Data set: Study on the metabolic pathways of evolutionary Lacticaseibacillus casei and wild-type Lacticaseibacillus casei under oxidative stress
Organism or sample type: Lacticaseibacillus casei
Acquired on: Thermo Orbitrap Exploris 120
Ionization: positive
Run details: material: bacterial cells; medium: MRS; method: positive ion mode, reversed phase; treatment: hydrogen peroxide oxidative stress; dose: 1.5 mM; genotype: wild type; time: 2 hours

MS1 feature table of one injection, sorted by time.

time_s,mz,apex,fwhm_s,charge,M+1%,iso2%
228,682.3418,4.3e6,2,-,-,-
228,430.2437,4.2e6,2,-,-,-
228,364.2438,3.4e6,2,2,42,-
228,548.3645,3.2e6,2,-,-,-
228,855.5152,3.0e6,2,-,-,-
228,659.8254,3.0e6,3,-,-,-
228,777.4483,3.0e6,3,-,-,-
228,715.4089,3.0e6,2,-,-,-
228,439.2533,2.9e6,3,-,-,-
228,738.4858,2.9e6,2,-,-,-
228,900.5745,2.0e6,2,-,-,-
228,939.5376,2.0e6,2,-,-,-
228,821.4402,1.4e7,2,1,44,12
228,794.4749,9.2e6,2,1,37,-
228,397.7409,7.1e6,3,2,42,-
228,956.5642,6.3e6,3,1,61,19
228,693.4287,5.7e6,2,-,-,-
228,683.3425,3.2e6,3,2,63,-
228,481.2637,2.9e6,2,-,-,-
228,681.8385,2.7e6,3,-,-,-
228,311.1392,2.5e6,3,-,-,-
229,666.3733,7.3e6,2,2,68,-
229,72.8763,5.9e6,3,-,-,-
229,73.7665,4.1e6,3,-,-,-
229,74.7682,2.9e6,2,-,-,-
229,72.9320,2.4e6,2,-,-,-
229,72.8206,9.5e6,2,-,-,-
229,75.2664,8.8e6,1,-,-,-
229,523.3287,5.6e6,1,2,47,-
229,74.7124,4.1e6,3,-,-,-
229,763.8985,3.0e6,3,2,60,-
229,689.8975,2.6e6,4,-,-,-
229,73.8222,2.6e6,3,-,-,-
229,437.2571,2.1e6,3,3,62,-
229,682.8424,2.0e6,1,-,-,-
229,688.3857,6.6e6,3,2,70,-
229,386.2569,6.3e6,3,2,45,-
229,75.3222,6.1e6,2,-,-,-
229,481.3188,5.5e6,2,2,54,-
229,208.0968,4.9e6,2,-,-,-
229,705.3560,4.1e6,1,2,50,-
229,457.6084,3.8e6,3,3,47,-
229,469.7795,3.7e6,2,-,-,-
229,76.2124,3.6e6,3,-,-,-
229,511.7899,3.1e6,2,-,-,-
229,213.1597,2.8e6,2,-,-,-
229,76.2682,2.5e6,3,-,-,-
229,472.8050,2.5e6,1,-,-,-
229,75.3779,2.3e6,3,-,-,-
229,703.8517,2.3e6,3,2,125,-
229,593.8424,2.2e6,2,-,-,-
229,648.7168,2.0e6,3,-,-,-
229,754.4804,1.3e7,2,1,38,11
229,419.7542,8.2e6,2,2,36,-
229,916.5688,7.1e6,2,1,48,-
229,77.7123,6.5e6,1,-,-,-
229,838.5008,5.8e6,2,1,39,-
229,737.4504,3.0e6,2,-,-,-
229,382.7215,1.9e6,3,-,-,-
230,411.2407,1.5e7,2,2,42,-
230,696.9004,1.4e7,3,2,79,-
230,377.7436,1.1e7,2,2,37,-
230,75.2665,8.3e6,1,-,-,-
230,451.9329,7.4e6,3,3,83,-
230,138.0550,6.1e6,2,-,-,-
230,614.3034,4.3e6,3,1,38,-
230,77.1583,4.1e6,3,-,-,-
230,592.3915,2.8e6,2,-,-,-
230,77.2141,2.7e6,3,-,-,-
230,461.2656,2.0e6,1,-,-,-
230,710.3984,5.9e6,3,1,41,-
230,77.7682,4.5e6,3,-,-,-
230,727.3693,3.7e6,2,2,50,-
230,79.6043,3.6e6,3,-,-,-
230,120.0444,3.5e6,2,-,-,-
230,503.3308,3.4e6,2,2,72,-
230,78.6583,3.2e6,3,-,-,-
230,79.6600,2.6e6,3,-,-,-
230,78.7141,2.5e6,2,-,-,-
230,643.8486,2.5e6,3,-,-,-
230,725.8649,2.1e6,2,1,56,86
230,77.8239,2.0e6,2,-,-,-
230,472.6183,5.9e6,2,3,54,-
230,726.3683,3.9e6,2,-,-,-
230,607.3377,3.4e6,3,2,78,-
230,483.6350,3.1e6,2,3,45,-
230,615.8560,2.6e6,3,-,-,-
230,545.3416,2.4e6,1,-,-,-
230,526.2714,2.4e6,2,-,-,-
230,718.9136,1.2e7,2,2,87,-
230,486.9593,1.2e7,3,1,15,-
230,498.3103,4.9e6,3,3,67,-
230,477.9593,3.6e6,3,3,95,-
230,692.7435,3.0e6,3,3,89,-
230,960.5965,2.8e6,2,-,-,-
230,678.0664,2.5e6,2,-,-,-
230,491.7927,2.3e6,2,-,-,-
230,748.3814,2.1e6,3,-,-,-
230,749.3829,1.9e6,2,-,-,-
231,391.2437,1.2e7,2,2,43,-
